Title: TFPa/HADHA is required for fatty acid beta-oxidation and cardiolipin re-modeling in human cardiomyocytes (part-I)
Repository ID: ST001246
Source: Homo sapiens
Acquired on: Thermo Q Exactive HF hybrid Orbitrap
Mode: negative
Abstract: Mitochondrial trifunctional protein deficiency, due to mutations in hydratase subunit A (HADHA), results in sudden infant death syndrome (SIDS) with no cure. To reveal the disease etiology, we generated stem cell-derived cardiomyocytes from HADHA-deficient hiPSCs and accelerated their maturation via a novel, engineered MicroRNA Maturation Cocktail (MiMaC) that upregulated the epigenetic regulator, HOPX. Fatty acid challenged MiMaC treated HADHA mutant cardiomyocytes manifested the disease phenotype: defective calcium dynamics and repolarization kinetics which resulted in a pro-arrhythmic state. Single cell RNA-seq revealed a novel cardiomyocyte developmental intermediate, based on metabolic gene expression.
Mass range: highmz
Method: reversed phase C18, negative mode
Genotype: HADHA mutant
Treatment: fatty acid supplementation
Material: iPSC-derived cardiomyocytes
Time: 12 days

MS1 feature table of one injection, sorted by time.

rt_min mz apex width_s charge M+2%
1.20 1438.8162 3.9e4 2 1 29
1.20 1416.8338 2.8e4 2 1 33
3.11 1366.0385 1.8e4 1 1 43
3.12 1278.0142 4.5e4 1 1 47
3.12 1284.0320 3.7e4 1 1 34
3.12 1360.0183 3.4e4 2 1 34
3.12 1202.0296 3.2e4 1 1 35
3.12 1241.7323 1.9e4 2 1 27
3.32 1480.7791 2.2e4 2 1 42
3.33 1458.7975 3.0e4 2 1 38
3.33 1827.7350 8.6e4 1 1 -
3.33 1455.5271 8.4e4 2 1 43
3.33 1215.6298 6.0e4 2 1 -
3.33 1209.5469 2.6e4 2 1 40
3.33 1247.3247 1.8e4 1 1 30
3.33 1213.5527 4.0e4 1 1 -
3.34 1833.7212 4.3e4 2 - -
3.34 1217.6352 2.6e4 2 - -
3.34 1219.6568 2.4e4 2 1 37
3.39 1205.6834 4.8e4 2 1 27
3.40 1442.8060 9.7e4 2 1 32
3.40 1464.7877 7.0e4 2 1 41
3.46 1231.6980 2.9e4 2 1 32
3.55 1657.9976 5.0e4 2 1 60
3.55 1636.0143 4.5e4 1 1 58
3.55 1453.9233 2.6e4 1 1 56
3.59 1633.9952 2.3e4 2 1 -
3.59 1613.0145 3.4e4 2 1 -
3.59 1609.9969 7.4e4 2 1 72
3.59 1588.0150 6.5e4 2 1 51
3.61 1251.7236 6.3e4 2 1 27
3.61 1227.6792 2.2e4 2 1 67
3.63 1561.9973 2.9e4 2 1 -
3.63 1540.0153 2.8e4 2 1 54
3.63 1585.9951 2.2e4 2 1 -
3.65 1370.7831 2.4e4 3 1 33
3.67 1283.6195 3.8e4 3 1 99
3.67 1247.6482 7.3e4 2 1 -
3.67 1329.6493 3.5e4 2 1 53
3.67 1233.6461 3.2e4 2 - -
3.67 1323.6370 2.6e4 2 1 -
3.67 1237.1529 2.2e4 2 1 -
3.67 1356.6743 1.8e4 2 - -
3.68 1211.6659 1.2e5 2 1 30
3.68 1307.6699 8.8e4 2 1 65
3.68 1265.6765 8.0e4 2 - -
3.68 1353.6949 5.9e4 3 1 -
3.68 1287.6585 5.7e4 2 1 39
3.68 1310.6448 5.3e4 2 1 48
3.68 1293.6692 5.2e4 2 1 41
3.68 1207.6718 5.2e4 2 2 -
3.68 1763.0489 5.2e4 2 2 -
3.68 1239.1755 4.7e4 2 2 -
3.68 1205.6547 4.5e4 2 1 -
3.68 1274.6718 3.7e4 2 1 -
3.68 1792.5315 3.6e4 1 2 -
3.68 1257.6703 3.5e4 2 1 45
3.68 1226.1638 3.5e4 2 1 79
3.68 1219.6901 3.2e4 2 2 -
3.68 1238.6916 3.1e4 2 - -
3.68 1348.6846 3.0e4 2 1 42
3.68 1413.7171 2.9e4 2 1 -
3.68 1250.1588 2.9e4 2 1 -
3.68 1334.6859 2.6e4 2 1 49
3.68 1224.6233 2.4e4 2 - -
3.68 1218.6656 2.4e4 2 2 -
3.68 1389.6766 2.3e4 2 1 101
3.68 1399.7043 2.2e4 2 1 -
3.68 1270.6404 2.1e4 2 - -
3.68 1774.0410 2.0e4 2 2 -
3.68 1231.1838 1.9e4 2 2 -
3.68 1834.5121 1.9e4 1 1 79
3.68 1618.9387 1.8e4 2 1 -
3.68 1303.6704 1.8e4 2 - -
3.68 1268.1483 1.8e4 2 2 -
3.68 1273.1801 1.8e4 2 1 52
3.68 1317.6967 8.4e4 2 1 28
3.68 1752.0592 2.7e4 2 2 -
3.68 1245.6011 2.3e4 2 - -
3.68 1261.6741 2.2e4 2 2 -
3.68 1339.6803 2.2e4 2 1 -
3.68 1532.8376 2.1e4 2 - -
3.68 1643.9504 2.0e4 2 1 -
3.68 1369.6675 1.9e4 3 1 -
3.68 1267.6847 1.8e4 2 - -
3.68 1792.0309 2.3e4 2 - -
3.68 1234.6487 2.0e4 2 - -
3.68 1266.6810 5.2e4 2 - -
3.68 1347.6814 3.7e4 2 - -
3.68 1223.6201 3.6e4 2 - -
3.68 1600.9558 2.7e4 2 2 -
3.68 1629.9357 2.3e4 2 2 -
3.68 1988.2274 1.9e4 2 1 60
3.68 1355.6943 1.9e4 3 - -
3.68 1613.4503 1.9e4 1 - -
3.68 1817.5348 1.8e4 2 - -
3.68 1222.6933 1.7e4 2 - -
3.68 1611.9302 1.7e4 2 2 -
3.69 1659.4204 2.1e4 1 1 104
3.69 1688.0453 5.5e4 2 1 49
3.69 1710.0297 3.0e4 2 1 65
3.69 1664.0468 2.9e4 2 1 54
3.69 1686.0342 2.5e4 2 1 -
3.73 1354.7878 8.5e4 3 - -
3.73 1356.7936 2.8e4 2 1 9
3.73 1213.7467 2.0e4 2 1 -
3.74 1355.7912 6.0e4 3 - -
3.75 1294.6518 6.4e4 4 1 -
3.75 1269.6160 3.7e4 1 - -
3.75 1314.6554 3.6e4 1 - -
3.75 1642.9180 2.9e4 1 - -
3.75 1624.9333 2.8e4 4 - -
3.75 1633.4338 2.7e4 1 2 -
3.75 1289.6152 2.5e4 1 1 -
3.75 1292.6753 9.3e4 4 1 -
3.75 1337.6979 8.2e4 4 1 -
3.75 1271.6625 8.1e4 4 1 -
3.75 1210.1672 7.6e4 4 - -
3.75 1331.6838 7.1e4 4 1 51
3.75 1277.6722 5.9e4 4 1 49
3.75 1994.2201 5.7e4 4 - -
3.75 1585.4591 5.1e4 3 - -
3.75 1604.4520 4.8e4 4 1 -
3.75 1996.2318 4.7e4 4 1 -
3.75 1843.5090 4.1e4 3 1 -
3.75 1323.6806 4.1e4 4 - -
3.75 1217.6509 3.9e4 4 1 -
3.75 1472.3473 3.9e4 1 2 -
3.75 1267.6232 3.8e4 1 - -
3.75 1288.6885 3.7e4 4 - -
3.75 1631.9237 3.6e4 1 1 107
3.75 1613.9284 3.6e4 4 - -
3.75 1840.9930 3.6e4 4 - -
3.75 1232.1561 3.6e4 4 - -
3.75 1560.9626 3.5e4 2 2 -
3.75 1851.4917 3.5e4 3 - -
3.75 1644.4324 3.3e4 1 1 -
3.75 1644.9322 3.2e4 1 - -
3.75 1319.6940 3.1e4 4 - -
3.75 1225.6390 3.0e4 4 - -
3.75 1590.4444 3.0e4 1 2 -
3.75 1626.9463 2.7e4 1 - -
3.75 1839.4946 2.5e4 3 2 -
3.76 1231.6492 1.3e5 4 - -
3.76 1584.9504 6.4e4 3 - -
3.76 1246.6922 5.1e4 3 - -
3.76 1835.0223 4.9e4 3 1 -
3.76 1831.0069 4.7e4 3 - -
3.76 1383.7023 4.7e4 4 - -
3.76 1225.1762 4.4e4 4 - -
3.76 1831.5109 4.1e4 1 - -
3.76 1562.9479 4.1e4 2 - -
3.76 1263.6889 3.7e4 4 - -
3.76 1841.4974 3.7e4 3 - -
3.76 1244.1664 3.5e4 4 2 -
3.76 1606.9271 3.0e4 2 - -
3.76 1619.9165 3.0e4 3 1 -
3.76 1252.1544 2.5e4 4 1 -
3.76 1207.6221 1.2e5 3 1 -
3.76 1747.0403 1.2e5 2 2 -
3.76 1811.5220 1.2e5 3 - -
3.76 1799.5156 1.0e5 3 1 72
3.76 1241.6745 9.6e4 4 - -
3.76 1822.5162 8.7e4 3 1 46
3.76 1803.0268 8.2e4 3 2 -
3.76 1224.6745 8.1e4 3 1 -
3.76 1823.0154 7.8e4 3 - -
3.76 1234.2082 7.7e4 3 - -
3.76 1303.7063 7.0e4 3 - -
3.76 1664.0458 7.0e4 1 - -
3.76 1941.1655 6.3e4 1 - -
3.76 1245.2017 6.1e4 3 2 -
3.76 1941.4931 6.0e4 1 1 -
3.76 1968.8229 5.8e4 1 - -
3.76 1949.2475 5.6e4 3 - -
3.76 1962.1548 5.6e4 2 1 -
3.76 1579.2612 5.6e4 1 - -
3.76 1813.0208 5.5e4 3 1 88
3.76 1820.5068 5.5e4 3 - -
3.76 1233.1797 5.2e4 4 1 84
3.76 1238.1960 5.0e4 3 - -
3.76 1825.0306 5.0e4 3 1 -
3.76 1814.5241 5.0e4 3 1 -
3.76 1983.4760 5.0e4 2 - -
3.76 1601.9346 4.9e4 4 1 -
3.76 1971.1817 4.8e4 2 - -
3.76 1309.7024 4.6e4 3 - -
3.76 1990.1395 4.5e4 2 - -
3.76 1805.5271 4.3e4 3 1 72
3.76 1756.5268 4.1e4 1 2 -
3.76 1844.0069 4.1e4 3 1 -
3.76 1981.8112 4.1e4 1 1 -
3.76 1807.0181 3.8e4 3 1 -
3.76 1605.9041 3.7e4 2 - -
3.76 1852.9986 3.6e4 3 1 -
3.76 1818.0010 3.6e4 3 2 -
3.76 1837.5026 3.3e4 2 - -
3.76 1826.5103 3.2e4 3 1 -
3.76 1786.0087 2.9e4 2 1 -
3.76 1863.9904 2.9e4 4 - -
3.76 1861.4956 2.8e4 3 - -
3.77 1920.8487 1.2e5 2 1 -
3.77 1954.8234 1.2e5 2 1 29
3.77 1943.1640 1.1e5 2 1 -
3.77 1920.5169 9.3e4 1 1 -
3.77 1334.2711 8.3e4 2 2 -
3.77 1942.8306 8.1e4 2 1 -
3.77 1563.5937 7.7e4 2 - -
3.77 1563.2598 7.3e4 2 1 -
3.77 1961.8219 6.9e4 1 1 103
3.77 1544.2750 5.6e4 1 - -
3.77 1805.0272 5.3e4 3 - -
3.77 1550.9303 5.2e4 2 1 -
3.77 1776.0143 5.0e4 3 2 -
3.77 1797.0126 5.0e4 3 2 -
3.77 1287.6860 4.8e4 4 - -
3.77 1975.1345 4.7e4 2 1 -
3.77 1765.5256 4.7e4 2 2 -
3.77 1933.4894 4.6e4 1 - -
3.77 1978.4804 4.5e4 1 - -
3.77 1558.9319 4.5e4 2 - -
3.77 1226.7021 4.4e4 3 2 -
3.77 1960.4755 4.0e4 1 1 -
3.77 1981.4747 3.7e4 2 - -
3.77 1982.1389 3.6e4 2 1 -
3.77 1579.5945 3.5e4 2 - -
3.77 1595.9446 3.5e4 3 - -
3.77 1230.6799 3.0e4 2 - -
3.77 1592.9417 2.7e4 3 1 -
3.78 1223.1783 1.2e5 3 2 -
3.78 1211.1661 1.0e5 4 1 66
3.78 1954.4887 8.6e4 2 1 83
3.78 1572.9604 8.4e4 3 2 -
3.78 1934.8371 7.5e4 2 3 -
3.78 1810.0121 7.0e4 3 2 -
3.78 1222.1820 6.6e4 3 - -
3.78 1563.9165 6.3e4 2 - -
3.78 1583.9407 6.2e4 3 2 -
3.78 1970.8246 6.0e4 2 - -
3.78 1543.9387 5.9e4 2 - -
3.78 1974.8120 5.8e4 2 - -
3.78 1832.5103 5.6e4 3 2 -
3.78 1834.0124 5.5e4 3 - -
3.78 1221.1575 5.4e4 4 - -
3.78 1969.4886 4.8e4 2 1 -
3.78 1969.1528 4.7e4 2 - -
3.78 1787.5059 4.6e4 3 2 -
3.78 1911.6246 4.5e4 2 - -
3.78 1598.9141 4.5e4 2 1 -
3.78 1990.4736 4.4e4 2 - -
3.78 1922.6363 4.4e4 3 - -
3.78 1911.1262 4.4e4 2 - -
3.78 1200.6603 4.3e4 3 2 -
3.78 1433.9250 4.1e4 2 - -
3.78 1214.1668 4.1e4 3 - -
3.78 1208.1882 4.1e4 3 - -
3.78 1829.4995 4.0e4 3 1 -
3.78 1829.9992 4.0e4 3 2 -
3.78 1231.1667 3.6e4 3 - -
3.78 1853.5000 3.6e4 3 - -
3.78 1850.9897 3.4e4 3 - -
3.78 1202.1678 3.2e4 3 - -
3.78 1248.6853 2.8e4 2 - -
3.78 1666.0620 1.2e5 2 1 60
3.78 1812.0212 1.1e5 3 - -
3.78 1215.1928 1.1e5 3 2 -
3.78 1232.6524 9.1e4 4 - -
3.78 1799.0124 8.8e4 3 1 -
3.78 1202.6684 8.2e4 3 2 -
3.78 1804.5306 8.1e4 3 - -
3.78 1812.5219 7.9e4 3 1 -
3.78 1242.6790 7.8e4 3 1 -
3.78 1995.2218 7.4e4 4 - -
3.78 1821.0097 7.2e4 3 2 -
3.78 1602.4433 6.4e4 4 1 -
3.78 1824.0215 6.3e4 3 - -
3.78 1974.4718 5.8e4 2 1 -
3.78 1833.5155 5.8e4 3 1 76
3.78 1585.9621 5.5e4 3 2 -
3.78 1470.8308 5.4e4 2 1 -
3.78 1832.0115 5.2e4 3 - -
3.78 1570.9231 5.1e4 2 1 -
3.78 1842.0003 4.6e4 3 2 -
3.78 1226.1776 4.4e4 3 - -
3.78 1845.5187 4.4e4 3 1 -
3.78 1264.6784 4.3e4 3 1 -
3.78 1273.6647 4.2e4 3 - -
3.78 1547.9524 4.1e4 1 2 -
3.78 1577.9302 4.0e4 3 1 100
3.78 1840.4951 4.0e4 4 - -
3.78 1384.7056 3.9e4 4 - -
3.78 1978.1444 3.9e4 2 - -
3.78 1838.9865 3.8e4 3 - -
3.78 1257.1796 3.7e4 3 1 -
3.78 1247.1897 3.7e4 3 2 -
3.78 1310.7070 3.5e4 3 - -
3.78 1611.9191 3.5e4 3 1 -
3.78 1236.1947 3.3e4 3 - -
3.79 1626.4465 3.2e4 2 2 -
3.79 1559.9419 2.6e4 2 - -
3.79 1998.2497 5.8e4 1 1 -
3.79 1614.9361 4.6e4 4 2 -
3.79 1318.6840 4.3e4 4 - -
3.79 1597.4595 4.2e4 1 1 -
3.79 1645.4287 3.7e4 1 - -
3.79 1851.9942 3.1e4 3 - -
3.79 1608.4414 2.9e4 1 1 -
3.79 1628.9540 2.8e4 1 - -
3.79 1595.4466 2.7e4 4 - -
3.79 1643.9310 2.6e4 1 - -
3.79 1633.9287 2.5e4 1 - -
3.79 1637.4342 2.2e4 1 - -
3.79 1608.9481 2.2e4 1 - -
3.79 1629.4585 2.2e4 1 - -
3.79 1656.9321 2.2e4 1 - -
3.79 1286.6515 2.2e4 1 - -
3.79 1632.4239 2.2e4 1 - -
3.79 1862.4948 2.1e4 1 2 -
3.79 1653.9183 2.1e4 1 - -
3.79 1276.1574 2.0e4 1 - -
3.80 1291.6708 1.3e5 4 - -
3.80 1397.7199 4.6e4 4 1 -
3.80 1295.6538 4.0e4 1 - -
3.80 1253.1483 3.7e4 1 - -
3.80 1373.6776 3.3e4 1 - -
3.80 1313.6491 3.2e4 2 1 -
3.80 1289.6128 2.8e4 1 - -
3.80 1645.9391 2.5e4 4 1 -
3.80 1944.2007 2.4e4 1 1 -
3.80 1692.0759 2.1e4 2 1 -
3.80 1265.1663 2.1e4 1 - -
3.80 1619.4317 2.0e4 1 - -
3.80 1267.6231 3.5e4 1 1 -
3.80 1307.6425 2.5e4 1 - -
3.81 1251.7240 6.8e4 2 1 -
3.81 1227.6771 2.6e4 2 1 69
3.82 1253.7302 1.7e4 2 - -
3.84 1260.7308 3.0e4 3 1 -
3.84 1273.7809 2.3e4 2 1 -
3.85 1542.0279 9.9e4 2 - -
3.85 1666.0606 8.5e4 2 1 53
3.85 1514.0833 7.4e4 2 1 52
3.85 1564.0093 6.1e4 2 1 -
3.85 1688.0470 4.5e4 2 1 80
3.85 1259.7276 3.7e4 3 - -
3.85 1638.0214 3.0e4 2 - -
3.86 1544.0361 4.8e4 2 - -
3.86 1597.0862 1.8e4 3 1 53
3.86 1618.0584 1.4e5 2 1 48
3.86 1543.0326 9.9e4 2 - -
3.86 1640.0429 8.0e4 2 1 -
3.86 1628.0289 5.6e4 2 1 -
3.86 1678.0430 5.3e4 2 1 -
3.86 1696.0353 5.3e4 2 1 75
3.86 1664.0446 4.0e4 3 1 -
3.86 1655.0508 4.0e4 2 - -
3.86 1650.0072 3.4e4 2 1 -
3.86 1691.0521 2.5e4 2 - -
3.86 1545.0373 2.3e4 2 - -
3.86 1718.0099 2.1e4 2 1 71
3.86 1639.0289 2.1e4 2 - -
3.86 1778.0411 1.8e4 2 1 60
3.86 1671.9839 4.9e4 2 1 86
3.86 1699.0076 4.6e4 2 1 92
3.86 1636.0082 3.7e4 2 1 -
3.86 1677.0296 2.9e4 2 - -
3.90 1590.0260 7.2e4 3 1 -
3.90 1239.7006 2.0e4 3 1 -
3.90 1951.2443 2.1e4 2 - -
3.91 1211.6843 6.5e4 3 1 54
3.91 1602.0117 6.2e4 2 1 62
3.91 1623.9870 5.0e4 2 1 74
3.91 1317.7316 4.9e4 3 1 26
3.91 1948.2285 4.9e4 2 1 89
3.91 1926.2463 4.2e4 2 1 66
3.91 1257.7077 3.7e4 3 1 -
3.91 1203.7408 3.7e4 3 1 25
3.91 1588.0091 3.0e4 2 1 -
3.91 1238.7001 2.6e4 3 - -
3.91 1251.6957 2.1e4 3 1 -
3.91 1293.6888 1.8e4 3 - -
3.92 1580.0331 7.8e4 2 1 42
3.92 1221.7114 5.7e4 3 1 -
3.92 1648.0310 3.7e4 2 1 55
3.92 1579.0248 2.9e4 2 - -
3.92 1601.0047 2.5e4 2 - -
3.92 1303.7152 2.1e4 3 1 33
3.93 1223.7245 2.0e4 4 1 27
3.93 1703.0499 4.2e4 7 - -
3.93 1407.0103 2.2e4 2 1 48
3.95 1335.7583 3.3e4 2 1 -
3.95 1709.9844 2.6e4 2 - -
3.95 1652.0274 9.9e4 3 1 -
3.95 1788.0429 5.4e4 2 1 57
3.95 1676.0220 3.7e4 2 1 -
3.96 1767.0643 1.2e5 2 - -
3.96 1493.0064 3.5e4 1 1 40
3.96 1877.9821 2.7e4 3 1 90
3.96 1691.0334 1.3e5 5 - -
3.96 1570.0439 1.2e5 1 1 45
